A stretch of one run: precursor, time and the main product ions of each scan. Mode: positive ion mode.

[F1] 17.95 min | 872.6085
mass = [316.180, 599.406, 571.375, 344.211, 600.409, 334.191, 317.184, 212.200, 572.378, 240.231, 362.222, 345.215, 385.238, 403.249, 601.411, 413.269, 272.179, 431.279, 335.194, 360.182, 290.189]
abundance = [100, 86, 46, 44, 26, 19, 16, 15, 14, 10, 10, 7, 7, 6, 4, 4, 3, 3, 3, 3, 2]

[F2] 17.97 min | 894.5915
mass = [894.593, 356.173, 708.456, 384.205, 425.231, 639.400, 326.176, 680.425, 283.121, 611.367, 821.542, 709.459, 443.242, 453.262, 212.201, 357.175, 354.206, 640.404, 822.545, 311.152, 621.389, 426.236]
abundance = [100, 26, 14, 12, 11, 11, 7, 7, 6, 6, 5, 5, 4, 4, 4, 4, 3, 3, 3, 3, 3, 2]

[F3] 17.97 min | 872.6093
mass = [316.180, 599.406, 571.375, 344.212, 600.409, 334.191, 212.200, 317.184, 572.378, 362.223, 240.232, 385.238, 345.215, 403.249, 601.412, 413.272, 335.195, 272.178, 360.181, 431.280]
abundance = [100, 84, 44, 40, 26, 21, 14, 14, 13, 11, 9, 8, 7, 6, 4, 3, 3, 2, 2, 2]

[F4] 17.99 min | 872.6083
mass = [316.180, 599.406, 571.375, 344.211, 600.409, 334.192, 212.200, 317.184, 572.377, 362.223, 240.232, 345.215, 385.238, 403.252, 601.413, 335.195, 431.280, 272.179, 363.225, 413.271, 360.180, 213.202]
abundance = [100, 90, 48, 40, 27, 23, 14, 13, 12, 12, 8, 8, 7, 6, 5, 4, 4, 3, 3, 3, 2, 2]

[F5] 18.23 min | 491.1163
mass = [489.118, 305.031, 295.035, 306.033, 296.038, 307.028, 297.032, 277.024, 491.115, 278.028, 294.030, 279.022, 179.062, 193.078, 289.038, 195.092, 180.066, 280.043, 259.014, 195.076, 304.035, 293.035]
abundance = [100, 65, 63, 49, 38, 32, 25, 16, 15, 11, 11, 11, 7, 7, 7, 6, 6, 5, 5, 5, 5, 5]

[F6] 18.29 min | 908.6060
mass = [908.609, 356.174, 722.477, 384.204, 370.188, 283.121, 694.441, 326.177, 835.551, 653.411, 398.221, 439.248, 212.200, 311.152, 625.383, 723.473, 639.396, 357.176, 425.230]
abundance = [100, 22, 9, 9, 8, 7, 6, 5, 5, 5, 4, 4, 4, 4, 3, 3, 3, 3, 2]

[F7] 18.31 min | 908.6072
mass = [908.609, 356.172, 326.175, 384.204, 370.188, 722.470, 283.122, 694.440, 653.415, 439.247, 639.403, 354.205, 212.201, 425.228, 457.258, 443.241, 311.151]
abundance = [100, 15, 6, 6, 5, 5, 4, 4, 4, 4, 3, 3, 2, 2, 2, 2, 2]

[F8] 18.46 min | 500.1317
mass = [500.132, 317.049, 307.053, 303.032, 293.038, 319.047, 309.050, 289.042, 305.030, 193.079, 295.036, 209.110, 308.055, 275.028, 195.095, 277.042, 318.051, 271.032, 306.044, 259.009, 257.015, 287.036]
abundance = [100, 51, 43, 33, 26, 17, 14, 10, 10, 9, 9, 8, 8, 7, 7, 6, 6, 6, 6, 6, 5, 5]

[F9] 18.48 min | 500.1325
mass = [500.132, 317.049, 307.054, 303.032, 293.038, 319.048, 309.052, 289.042, 193.079, 275.027, 305.031, 295.036, 209.110, 271.031, 277.043, 306.045, 179.064, 308.052, 195.094, 318.049, 287.038, 256.992]
abundance = [100, 41, 41, 31, 28, 18, 14, 12, 9, 9, 9, 8, 7, 7, 7, 6, 6, 6, 6, 5, 5, 4]

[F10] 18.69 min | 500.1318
mass = [500.133, 303.033, 317.049, 293.038, 307.053, 319.047, 305.032, 295.036, 309.051, 289.042, 275.026, 179.063, 193.079, 292.030, 291.057, 195.094, 306.046, 308.053, 294.037, 277.038, 287.036, 318.053]
abundance = [100, 47, 44, 39, 36, 15, 14, 12, 11, 11, 10, 9, 8, 7, 7, 7, 6, 6, 6, 6, 5, 5]

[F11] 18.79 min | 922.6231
mass = [922.624, 384.205, 708.458, 356.173, 639.398, 453.261, 849.573, 736.485, 709.459, 354.206, 667.430, 311.151, 425.232, 240.232, 471.273, 385.208, 640.404, 850.572, 326.174, 737.490, 668.437, 566.346]
abundance = [100, 16, 12, 11, 10, 6, 4, 4, 4, 4, 4, 4, 4, 4, 3, 3, 3, 3, 3, 2, 2, 2]

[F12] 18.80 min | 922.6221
mass = [922.624, 384.204, 356.173, 708.458, 639.399, 453.261, 354.206, 425.231, 311.151, 736.488, 849.574, 667.432, 709.462, 326.175, 471.273, 240.231, 640.401, 385.208, 283.120, 850.578, 262.215, 366.194]
abundance = [100, 26, 13, 12, 11, 9, 7, 6, 6, 6, 6, 5, 5, 4, 4, 4, 4, 4, 3, 3, 2, 2]

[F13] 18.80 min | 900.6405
mass = [599.406, 344.212, 316.181, 627.437, 600.410, 362.222, 240.232, 628.440, 345.216, 334.192, 317.184, 413.270, 212.200, 431.280, 403.248, 300.211, 318.222, 363.227, 601.416, 385.240, 184.072]
abundance = [100, 86, 50, 44, 30, 25, 18, 13, 12, 11, 7, 7, 6, 5, 4, 4, 4, 3, 3, 3, 3]

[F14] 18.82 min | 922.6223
mass = [922.625, 384.205, 356.173, 639.400, 708.457, 453.263, 736.489, 849.571, 326.176, 425.230, 354.205, 667.433, 311.151, 471.273, 709.461, 385.206, 240.232, 850.575, 640.400, 283.121, 357.176, 262.213]
abundance = [100, 16, 12, 10, 10, 6, 5, 5, 5, 5, 5, 4, 4, 4, 4, 3, 3, 3, 3, 2, 2, 2]

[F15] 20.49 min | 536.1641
mass = [281.051, 299.062, 147.065, 149.044, 503.106, 73.046, 282.052, 519.138, 536.166, 300.063, 283.048, 326.966, 504.109, 221.085, 415.037, 344.976, 520.141, 239.094, 505.109, 223.064, 207.032, 148.067]
abundance = [100, 66, 47, 33, 33, 26, 25, 18, 18, 18, 16, 15, 15, 14, 12, 11, 10, 9, 9, 7, 7, 6]

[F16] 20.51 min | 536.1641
mass = [281.051, 299.062, 147.065, 149.044, 73.046, 282.052, 503.108, 519.139, 326.965, 536.166, 300.062, 221.084, 344.977, 225.043, 504.108, 283.049, 207.032, 167.055, 239.095, 415.037, 148.066, 223.064]
abundance = [100, 61, 58, 41, 38, 24, 20, 18, 16, 15, 14, 13, 11, 10, 10, 10, 8, 8, 7, 7, 6, 6]

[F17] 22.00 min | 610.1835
mass = [355.070, 610.185, 73.047, 221.084, 266.999, 281.051, 356.071, 285.010, 147.065, 299.062, 149.045, 239.096, 400.986, 357.068, 222.085, 268.000, 282.052, 286.009, 326.966, 418.998, 283.048, 371.100]
abundance = [100, 83, 67, 54, 51, 45, 37, 37, 36, 26, 22, 22, 16, 15, 15, 14, 9, 8, 7, 7, 6, 6]

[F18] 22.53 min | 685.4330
mass = [685.436, 137.068]
abundance = [100, 2]

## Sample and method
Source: Burkholderia
Acquired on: impact
Strain: Burkholderia cenocepacia K56-2
Extract: ethyl acetate
Medium: LB
Time: 24 h
Title: Burkholderia trimethoprim LB
MassIVE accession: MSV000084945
